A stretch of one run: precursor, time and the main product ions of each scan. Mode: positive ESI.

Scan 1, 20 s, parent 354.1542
```
104.1067|25%
139.0723|48%
171.0984|22%
184.0633|100%
```

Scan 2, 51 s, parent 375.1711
```
86.0960|4%
161.0542|19%
205.0800|100%
237.1067|4%
249.1056|37%
272.0786|6%
335.1651|5%
375.1722|5%
```

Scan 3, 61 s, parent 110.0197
```
67.0542|4%
77.9985|7%
87.0038|100%
96.0090|12%
```

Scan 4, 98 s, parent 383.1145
```
130.0646|8%
190.0864|8%
232.0639|6%
247.0199|7%
259.0204|19%
277.0507|6%
289.0312|75%
290.0341|19%
291.0289|20%
301.0290|90%
302.0324|33%
303.0280|25%
319.0624|48%
331.0405|5%
337.0706|100%
338.0748|5%
351.1132|5%
360.0870|5%
```

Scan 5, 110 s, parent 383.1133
```
130.0647|6%
148.0744|3%
190.0862|6%
228.1946|3%
247.0193|4%
259.0204|17%
267.7531|3%
271.0216|5%
289.0312|97%
290.0349|20%
291.0287|12%
301.0307|100%
302.0333|25%
303.0284|14%
319.0379|25%
320.0427|3%
329.0440|4%
337.0530|4%
```

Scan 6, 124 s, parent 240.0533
```
89.0595|3%
113.0591|3%
125.0232|5%
125.0595|4%
139.0388|4%
139.0751|5%
139.0862|4%
142.0497|4%
153.0905|12%
175.1109|3%
180.1014|4%
181.0852|8%
198.1120|100%
199.1153|18%
217.0377|11%
235.0481|5%
```

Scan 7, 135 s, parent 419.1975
```
161.0546|6%
193.0804|5%
205.0804|76%
237.1064|18%
249.1063|100%
250.1093|6%
419.1992|11%
```

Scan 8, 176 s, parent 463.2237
```
205.0803|33%
237.1061|8%
249.1062|100%
250.1091|5%
281.1327|4%
293.1320|6%
463.2239|10%
```

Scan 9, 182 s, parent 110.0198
```
67.0542|12%
77.9985|7%
81.0697|4%
87.0038|100%
96.0090|14%
```

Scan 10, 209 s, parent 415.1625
```
58.0653|5%
123.1165|5%
216.1225|9%
227.0581|28%
245.0690|100%
246.0724|5%
263.0795|67%
264.0833|3%
268.0848|11%
286.0955|5%
415.1619|47%
```

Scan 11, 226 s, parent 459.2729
```
67.0542|20%
81.0696|20%
85.0645|67%
107.0853|20%
113.0594|43%
123.0800|26%
281.1526|21%
293.1888|48%
299.1628|20%
309.1843|20%
311.1999|49%
329.2116|28%
399.2518|22%
405.2410|45%
423.2511|86%
424.2536|21%
441.2614|49%
459.2793|100%
```

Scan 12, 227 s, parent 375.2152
```
85.0645|100%
93.0697|43%
95.0853|73%
107.0852|52%
113.0958|66%
145.1008|38%
161.0956|86%
171.1163|43%
175.1110|53%
185.0954|38%
239.1422|47%
241.1213|41%
281.1524|50%
297.1835|40%
299.1635|89%
329.2101|52%
339.1942|47%
357.2052|66%
```

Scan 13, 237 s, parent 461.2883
```
85.0646|46%
95.0489|16%
97.0646|31%
113.0594|37%
123.0800|18%
171.1163|17%
187.1114|16%
265.1581|32%
283.1686|24%
295.2047|26%
301.1788|22%
311.1996|21%
337.2150|28%
389.2463|24%
407.2567|67%
425.2674|100%
426.2705|16%
443.2784|69%
```

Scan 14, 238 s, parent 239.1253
```
119.0852|4%
125.0230|4%
125.0595|4%
139.0387|4%
139.0750|3%
142.0495|5%
153.0906|10%
181.0854|6%
185.1320|3%
197.0804|4%
198.1120|100%
199.1154|5%
203.1426|4%
221.1161|4%
221.1522|5%
239.1247|62%
```

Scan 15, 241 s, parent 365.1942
```
109.0645|30%
137.0958|52%
165.0905|52%
215.1272|46%
221.1163|37%
225.1268|27%
243.1373|46%
253.1216|24%
269.1528|24%
271.1322|92%
283.1685|23%
287.1632|27%
289.1426|100%
307.1531|31%
311.1632|43%
329.1737|98%
347.1836|86%
365.1920|93%
```

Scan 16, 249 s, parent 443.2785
```
85.0646|13%
95.0488|9%
95.0852|8%
113.0593|9%
121.0645|16%
123.0801|14%
137.0958|11%
165.0906|10%
179.1061|10%
227.1426|12%
283.1690|10%
311.1997|21%
329.2101|13%
389.2467|8%
407.2564|34%
425.2672|100%
426.2705|17%
443.2808|52%
```

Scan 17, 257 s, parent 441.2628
```
93.0696|10%
95.0853|9%
121.0644|12%
123.0800|11%
149.0957|10%
161.0955|8%
173.0956|31%
179.1060|9%
199.1112|25%
215.1427|11%
225.1267|17%
309.1838|31%
337.1786|9%
387.2300|15%
405.2407|100%
406.2442|17%
423.2503|50%
441.2585|73%
```

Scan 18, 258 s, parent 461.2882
```
67.0542|12%
85.0646|47%
95.0489|13%
97.0646|12%
113.0593|40%
123.0800|15%
265.1580|30%
283.1684|25%
295.2045|28%
311.1996|12%
313.2154|17%
385.2361|11%
389.2461|17%
407.2566|63%
425.2672|70%
426.2703|12%
443.2779|61%
461.2915|100%
```

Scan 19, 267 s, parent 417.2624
```
81.0697|51%
83.0489|63%
85.0645|34%
93.0696|100%
95.0853|63%
105.0695|31%
107.0852|50%
111.0801|30%
113.0957|30%
119.0852|43%
121.1009|43%
133.1008|38%
147.1163|34%
159.1163|35%
242.1162|35%
381.2412|52%
399.2529|53%
417.2682|57%
```

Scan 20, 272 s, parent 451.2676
```
81.0697|93%
93.0697|86%
95.0853|82%
105.0696|58%
107.0853|75%
109.0645|46%
109.1008|55%
111.0800|46%
119.0853|59%
121.1009|78%
133.1009|64%
135.1165|55%
145.1007|46%
147.1164|55%
159.1166|54%
161.1320|44%
415.2475|62%
451.2646|100%
```

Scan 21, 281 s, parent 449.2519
```
81.0696|51%
93.0697|55%
95.0852|85%
107.0852|99%
109.1009|56%
119.0852|75%
121.1008|72%
123.0800|50%
133.1008|46%
135.0801|60%
161.0956|54%
217.1217|48%
243.1373|53%
275.1263|50%
395.2199|74%
413.2304|100%
431.2410|66%
449.2474|51%
```

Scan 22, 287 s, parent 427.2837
```
85.0646|39%
113.0594|25%
123.0802|15%
143.0851|16%
157.1007|11%
159.1163|10%
209.1320|12%
249.1631|21%
267.1737|73%
268.1771|11%
269.1892|23%
285.1843|12%
297.2202|20%
313.2151|16%
391.2618|28%
409.2724|100%
410.2761|19%
427.2778|79%
```

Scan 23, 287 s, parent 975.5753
```
387.2127|19%
485.2859|17%
513.2806|100%
514.2841|16%
```

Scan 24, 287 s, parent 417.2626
```
81.0697|100%
83.0489|62%
93.0697|91%
95.0853|87%
105.0697|53%
107.0852|91%
109.0645|53%
119.0852|88%
121.1009|75%
123.0801|58%
133.1009|69%
145.1008|50%
159.1164|58%
165.1270|50%
187.1113|52%
381.2417|69%
399.2519|82%
417.2665|97%
```

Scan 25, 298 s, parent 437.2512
```
81.0697|52%
93.0697|44%
95.0853|46%
107.0853|57%
109.0646|46%
121.1008|46%
123.0801|49%
133.1008|53%
147.1164|43%
149.0956|61%
159.1163|100%
177.1268|72%
315.1941|58%
371.2201|80%
389.2306|74%
394.1977|47%
401.2264|92%
419.2394|99%
```

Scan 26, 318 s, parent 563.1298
```
152.0561|3%
257.1140|100%
258.1174|8%
298.1403|7%
563.1300|36%
```

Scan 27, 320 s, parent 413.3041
```
81.0697|24%
85.0646|32%
95.0853|21%
97.0645|22%
107.0852|23%
109.1009|21%
113.0593|21%
121.1009|25%
145.1008|22%
147.1163|21%
157.1007|32%
159.1164|27%
171.1162|23%
227.1785|25%
253.1943|75%
271.2048|93%
395.2942|32%
413.3066|100%
```

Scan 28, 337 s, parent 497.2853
```
371.2179|34%
372.2212|4%
497.2891|100%
```

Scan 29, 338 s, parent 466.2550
```
192.0989|8%
297.1449|7%
421.2164|9%
422.2203|3%
425.2648|100%
426.2681|16%
448.2441|8%
466.2480|37%
```

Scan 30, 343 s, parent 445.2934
```
85.0645|14%
113.0593|13%
123.0801|7%
161.1319|9%
170.1169|11%
214.1066|19%
267.1734|55%
269.1889|8%
285.1839|20%
297.2200|8%
313.2151|20%
369.2409|19%
391.2617|25%
409.2721|100%
410.2741|22%
427.2825|59%
428.2838|15%
445.2987|58%
```

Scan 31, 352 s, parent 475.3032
```
67.0542|38%
81.0697|37%
85.0646|97%
95.0489|28%
95.0853|36%
107.0852|25%
113.0594|73%
121.1008|23%
137.0594|56%
145.1007|25%
297.1839|67%
327.2307|31%
335.2570|100%
399.2516|30%
421.2732|23%
439.2829|71%
457.2943|97%
475.3083|57%
```

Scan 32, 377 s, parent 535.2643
```
74.0962|7%
81.0696|4%
95.0853|5%
104.9920|76%
109.1011|3%
198.0883|4%
337.2737|4%
407.2541|100%
408.2573|13%
429.2360|55%
430.2399|8%
448.2808|12%
467.2748|5%
489.2569|36%
490.2600|7%
493.2523|4%
495.2682|12%
```

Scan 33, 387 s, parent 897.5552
```
236.0884|10%
257.1866|4%
434.2647|9%
450.2596|23%
451.2628|4%
452.2751|100%
453.2784|15%
468.2700|12%
```

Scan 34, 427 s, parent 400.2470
```
81.0696|24%
95.0853|24%
105.0696|29%
107.0853|27%
145.1007|44%
159.1163|26%
170.1171|97%
171.1165|24%
187.1476|44%
196.0963|46%
200.0910|24%
201.1632|100%
213.1267|32%
214.1068|66%
310.1793|24%
340.2259|50%
382.2354|99%
400.2433|74%
```

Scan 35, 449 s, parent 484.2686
```
81.0711|3%
133.1026|12%
138.0910|8%
165.0906|8%
217.1213|5%
313.1772|7%
357.1660|100%
358.1696|10%
425.2142|3%
466.2457|4%
```

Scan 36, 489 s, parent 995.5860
```
203.0520|2%
347.0932|3%
365.1037|5%
421.1297|2%
521.3058|1%
535.2856|1%
537.3016|20%
538.3052|3%
553.3008|10%
643.2894|2%
683.3576|3%
699.3523|26%
700.3553|4%
715.3469|17%
716.3503|3%
833.5339|6%
834.5351|1%
995.5862|100%
```

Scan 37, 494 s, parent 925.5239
```
135.0800|6%
191.1060|6%
229.0678|12%
241.0676|3%
273.0575|10%
430.2306|3%
456.2469|4%
474.2572|100%
475.2601|15%
```

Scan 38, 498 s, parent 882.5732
```
236.0887|24%
237.0921|3%
257.1867|3%
408.2496|6%
434.2651|23%
435.2683|9%
452.2756|100%
453.2788|40%
454.2830|3%
```

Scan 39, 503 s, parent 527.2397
```
225.9998|14%
287.0291|100%
296.0650|25%
382.1293|15%
399.1328|11%
410.1241|14%
412.1410|23%
413.1492|62%
414.1557|27%
415.1640|72%
416.1690|18%
428.1367|16%
448.1985|20%
451.1477|11%
456.1908|26%
486.2142|39%
504.2257|24%
527.2394|22%
```

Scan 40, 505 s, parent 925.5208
```
135.0800|6%
191.1060|4%
229.0679|10%
273.0576|9%
430.2313|3%
456.2471|4%
474.2573|100%
475.2604|11%
```

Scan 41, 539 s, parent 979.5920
```
203.0519|2%
259.0780|2%
306.2780|5%
347.0934|3%
365.1039|6%
421.1299|4%
537.3016|42%
538.3050|7%
699.3522|52%
700.3555|10%
817.5391|6%
818.5443|2%
979.5917|100%
```

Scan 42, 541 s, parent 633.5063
```
67.0542|70%
69.0698|69%
71.0854|35%
81.0697|100%
83.0853|58%
93.0697|50%
95.0853|94%
97.1009|38%
107.0852|40%
109.1009|58%
121.1008|54%
135.1164|40%
147.1164|39%
277.2152|68%
339.2881|54%
351.2513|35%
615.4943|35%
633.5120|72%
```

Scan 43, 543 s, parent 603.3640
```
69.0697|1%
70.0164|1%
81.0697|1%
83.0854|1%
95.0853|1%
109.1009|1%
163.0383|2%
177.0539|1%
216.0988|1%
257.0777|1%
272.1008|1%
308.2919|1%
323.2200|1%
340.2227|1%
559.3653|1%
584.4061|1%
585.4065|1%
603.3602|100%
```

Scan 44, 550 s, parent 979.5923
```
81.0697|2%
95.0852|2%
306.2782|11%
307.2816|2%
339.2880|3%
347.0934|3%
365.1042|3%
421.1298|2%
537.3019|41%
538.3055|7%
575.5011|2%
699.3527|56%
700.3558|10%
817.5401|6%
979.5919|100%
```

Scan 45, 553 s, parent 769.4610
```
299.1971|91%
300.2005|9%
343.1867|100%
344.1900|11%
769.4611|7%
```

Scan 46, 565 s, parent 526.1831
```
231.0310|33%
236.0697|29%
243.9742|61%
261.9847|61%
270.2784|51%
271.9705|45%
283.2623|45%
300.0002|79%
342.0632|31%
344.0772|32%
372.0727|100%
373.0797|43%
386.0506|30%
390.0830|44%
413.0987|39%
480.1516|43%
485.1571|73%
526.1820|37%
```

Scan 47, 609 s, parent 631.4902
```
67.0542|34%
69.0698|35%
79.0540|25%
81.0697|50%
93.0697|35%
95.0853|42%
107.0853|35%
109.1010|27%
121.1010|24%
147.1164|24%
151.1113|38%
161.1321|28%
275.2004|22%
277.2154|100%
337.2725|55%
351.2511|25%
613.4802|54%
631.4858|60%
```

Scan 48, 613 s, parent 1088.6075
```
419.1737|10%
454.2520|10%
458.2473|9%
472.2621|47%
565.2829|23%
579.2987|23%
637.3398|13%
651.3553|8%
725.4059|11%
739.4226|22%
797.4641|25%
811.4797|46%
812.4819|13%
869.5209|37%
870.5254|9%
883.5365|75%
884.5390|18%
1088.6072|100%
```

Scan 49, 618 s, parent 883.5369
```
258.0909|7%
400.2046|16%
416.1990|8%
418.2152|33%
441.2317|6%
454.2517|13%
472.2621|100%
473.2660|15%
579.2987|14%
593.3144|6%
739.4226|11%
793.4682|10%
811.4796|25%
812.4826|9%
847.5151|6%
865.5257|20%
866.5299|8%
883.5358|44%
```

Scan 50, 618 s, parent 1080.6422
```
418.2152|13%
419.1737|36%
433.1895|19%
447.2052|10%
472.2622|47%
579.2985|85%
580.3017|14%
607.3301|8%
633.3448|30%
651.3553|100%
652.3585|17%
793.4689|12%
811.4792|11%
847.5146|10%
865.5257|38%
866.5286|10%
883.5363|40%
884.5396|11%
```

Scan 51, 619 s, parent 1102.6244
```
418.2150|10%
419.1734|14%
433.1898|9%
454.2516|16%
472.2621|63%
579.2984|51%
593.3144|11%
607.3298|7%
649.3399|7%
651.3552|24%
739.4222|34%
740.4255|7%
811.4793|77%
812.4833|18%
865.5250|8%
883.5363|100%
884.5392|23%
1102.6237|86%
```

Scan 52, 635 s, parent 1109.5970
```
410.1396|14%
412.1556|73%
421.1404|14%
430.1660|36%
438.1412|19%
440.1876|20%
465.1305|100%
483.2051|28%
484.2132|41%
501.2157|64%
502.2224|23%
609.2582|76%
637.2903|26%
680.3082|50%
823.4304|15%
841.4398|16%
894.4801|42%
912.4910|33%
```

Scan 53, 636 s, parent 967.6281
```
81.0709|2%
85.0294|3%
91.0400|3%
95.0866|2%
97.0295|3%
109.1024|1%
243.0829|2%
339.2877|3%
347.0935|5%
365.1036|2%
405.1353|8%
523.3226|12%
524.3264|2%
671.4835|1%
685.3729|43%
686.3752|7%
805.5779|6%
967.6235|100%
```

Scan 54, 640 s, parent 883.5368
```
258.0911|7%
400.2047|16%
416.1986|7%
418.2153|29%
454.2516|15%
472.2622|100%
473.2661|17%
579.2984|15%
593.3132|7%
739.4221|15%
740.4258|5%
793.4692|9%
811.4796|34%
812.4827|13%
847.5148|5%
865.5262|18%
866.5270|9%
883.5363|66%
```

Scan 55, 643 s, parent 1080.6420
```
418.2155|14%
419.1738|36%
433.1895|22%
447.2056|11%
472.2622|48%
579.2986|85%
580.3020|13%
607.3293|10%
633.3446|36%
651.3554|100%
652.3589|16%
793.4688|13%
811.4797|11%
847.5152|15%
865.5253|47%
866.5292|11%
883.5358|49%
884.5395|12%
```

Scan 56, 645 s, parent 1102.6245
```
400.2044|9%
418.2155|12%
419.1744|15%
433.1903|9%
454.2517|19%
472.2622|68%
579.2985|50%
593.3149|13%
649.3395|8%
651.3560|22%
739.4224|35%
740.4266|8%
793.4670|8%
811.4797|72%
812.4837|16%
883.5365|100%
884.5392|22%
1102.6233|100%
```

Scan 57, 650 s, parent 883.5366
```
400.2046|13%
416.1973|6%
418.2154|21%
419.1739|5%
454.2519|19%
472.2622|100%
473.2664|16%
526.3086|6%
579.2982|22%
593.3149|8%
651.3549|6%
739.4227|19%
740.4224|6%
793.4675|7%
811.4802|44%
812.4836|17%
865.5255|14%
883.5352|93%
```

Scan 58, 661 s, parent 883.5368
```
400.2044|16%
402.2207|9%
418.2154|17%
419.1737|7%
433.1893|8%
454.2518|27%
472.2622|99%
473.2674|15%
522.2262|7%
526.3104|8%
579.2991|28%
593.3154|12%
649.3398|6%
739.4229|25%
740.4246|7%
811.4799|52%
812.4832|17%
883.5361|100%
```

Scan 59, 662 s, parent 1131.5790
```
412.1555|83%
430.1659|27%
440.1867|16%
465.1303|24%
483.2065|16%
484.2129|100%
501.2168|31%
502.2233|71%
525.2392|49%
607.2433|16%
609.2826|15%
697.3112|32%
769.3826|36%
841.4396|56%
869.4713|24%
912.4901|85%
913.4933|15%
1131.5759|40%
```

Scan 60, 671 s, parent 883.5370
```
400.2044|16%
402.2210|8%
418.2149|19%
454.2517|25%
472.2622|98%
473.2663|15%
526.3089|8%
579.2985|26%
580.3013|6%
593.3144|11%
649.3398|6%
651.3567|7%
739.4218|23%
740.4251|8%
811.4799|56%
812.4833|18%
865.5243|9%
883.5364|100%
```

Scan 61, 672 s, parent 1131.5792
```
410.1394|10%
412.1556|45%
430.1663|14%
465.1302|15%
483.2054|8%
484.2128|49%
501.2160|17%
502.2234|28%
525.2398|21%
609.2755|7%
697.3113|15%
769.3835|16%
841.4401|43%
842.4425|9%
869.4707|13%
912.4908|100%
913.4933|25%
1131.5754|47%
```

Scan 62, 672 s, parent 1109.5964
```
412.1555|76%
430.1662|31%
438.1405|18%
440.1884|19%
465.1305|97%
483.2051|29%
484.2134|39%
501.2162|70%
502.2221|25%
525.2414|16%
609.2581|100%
637.2910|32%
662.2988|16%
680.3082|83%
841.4396|20%
894.4802|60%
895.4831|17%
912.4910|54%
```

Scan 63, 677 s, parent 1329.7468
```
412.1555|40%
430.1666|12%
440.1873|10%
483.2062|10%
484.2126|48%
501.2155|21%
502.2226|32%
525.2388|22%
609.2943|10%
697.3105|16%
769.3835|15%
841.4396|45%
842.4430|13%
869.4700|12%
894.4787|11%
900.4534|24%
912.4903|100%
913.4934|33%
```

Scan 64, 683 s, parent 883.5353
```
400.2040|15%
402.2190|9%
418.2157|14%
419.1738|7%
433.1910|9%
454.2513|27%
472.2624|100%
473.2660|15%
522.2267|7%
526.3120|8%
579.2988|24%
593.3160|11%
651.3552|7%
739.4243|26%
740.4274|9%
811.4803|54%
812.4828|16%
883.5360|74%
```

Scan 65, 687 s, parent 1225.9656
```
282.2782|10%
306.2780|100%
307.2822|21%
324.2884|28%
325.2917|6%
327.0763|6%
383.1391|17%
384.1424|4%
439.2016|37%
440.2049|11%
495.2641|61%
496.2674|23%
551.3268|24%
552.3302|10%
607.3888|17%
608.3921|8%
663.4507|12%
664.4543|6%
```

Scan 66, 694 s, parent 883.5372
```
400.2045|14%
402.2203|8%
418.2150|17%
419.1735|8%
433.1893|7%
454.2515|26%
472.2622|100%
473.2662|15%
526.3092|10%
579.2985|34%
593.3146|11%
649.3404|7%
651.3550|8%
739.4224|27%
740.4257|9%
811.4796|59%
812.4829|20%
883.5364|86%
```

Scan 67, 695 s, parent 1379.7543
```
236.0886|11%
380.2182|10%
410.1393|6%
412.1557|21%
430.1682|8%
483.2054|6%
484.2130|25%
501.2158|6%
502.2223|14%
525.2411|10%
697.3094|7%
769.3794|6%
841.4351|10%
912.4904|8%
935.4779|10%
950.4650|17%
951.4692|8%
1379.7518|100%
```

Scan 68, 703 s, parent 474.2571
```
50.9720|2%
62.9818|13%
120.0647|2%
162.9386|2%
173.0057|5%
190.0835|12%
214.0817|4%
214.1066|5%
229.0678|38%
232.9637|2%
241.0675|11%
273.0571|35%
351.0649|2%
403.2063|3%
404.2118|4%
415.6550|3%
456.2485|10%
474.2574|100%
```

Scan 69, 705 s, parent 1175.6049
```
176.0313|25%
232.0937|39%
236.0885|24%
380.2171|25%
412.1555|87%
430.1652|26%
484.2126|100%
502.2227|58%
525.2393|44%
769.3824|29%
841.4385|54%
869.4709|23%
912.4902|99%
913.4923|32%
934.4721|25%
935.4799|27%
966.4958|65%
1175.6031|89%
```

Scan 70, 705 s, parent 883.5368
```
400.2047|15%
402.2206|9%
418.2153|16%
419.1735|7%
433.1906|8%
454.2516|28%
472.2622|100%
473.2665|15%
526.3096|7%
579.2983|30%
580.3016|7%
593.3149|12%
651.3553|7%
739.4225|24%
740.4266|8%
811.4796|53%
812.4837|17%
883.5365|99%
```

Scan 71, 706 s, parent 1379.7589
```
236.0886|9%
380.2184|8%
412.1555|24%
430.1663|8%
484.2122|26%
485.2181|8%
501.2152|8%
502.2231|19%
525.2405|12%
697.3116|8%
769.3810|8%
841.4397|11%
912.4904|8%
935.4789|7%
936.4816|7%
950.4646|14%
951.4707|8%
1379.7566|100%
```

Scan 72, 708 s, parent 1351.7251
```
163.0235|7%
236.0883|14%
380.2177|12%
412.1556|20%
430.1676|6%
434.2643|7%
465.1308|5%
484.2125|21%
502.2236|12%
524.2061|6%
525.2411|9%
769.3798|6%
841.4373|7%
912.4950|7%
923.4406|12%
935.4818|17%
936.4847|6%
1351.7284|100%
```

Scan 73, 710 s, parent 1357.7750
```
309.2777|24%
410.1388|26%
412.1558|61%
428.1494|21%
430.1673|20%
465.1301|18%
482.1977|27%
483.2044|22%
484.2125|70%
501.2164|28%
502.2235|45%
525.2391|30%
697.3101|17%
767.3671|25%
839.4235|26%
857.4355|22%
912.4895|37%
928.4857|100%
```

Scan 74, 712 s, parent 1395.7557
```
236.0888|16%
380.2183|19%
412.1559|23%
450.2606|9%
466.2561|10%
484.2128|26%
502.2240|20%
525.2410|12%
697.3095|8%
769.3822|10%
841.4406|13%
912.4902|16%
935.4808|39%
936.4848|16%
966.4578|9%
967.4695|10%
1351.7279|13%
1395.7505|100%
```

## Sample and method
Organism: Alternaria
Mass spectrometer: Q Exactive
Study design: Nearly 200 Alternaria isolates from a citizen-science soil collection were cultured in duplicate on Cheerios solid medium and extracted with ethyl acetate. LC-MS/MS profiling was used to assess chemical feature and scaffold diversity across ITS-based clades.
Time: 3 weeks
Extract: ethyl acetate
Method: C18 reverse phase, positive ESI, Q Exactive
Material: fungal culture extract
Data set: Chemical and Genetic Fungal Diversity
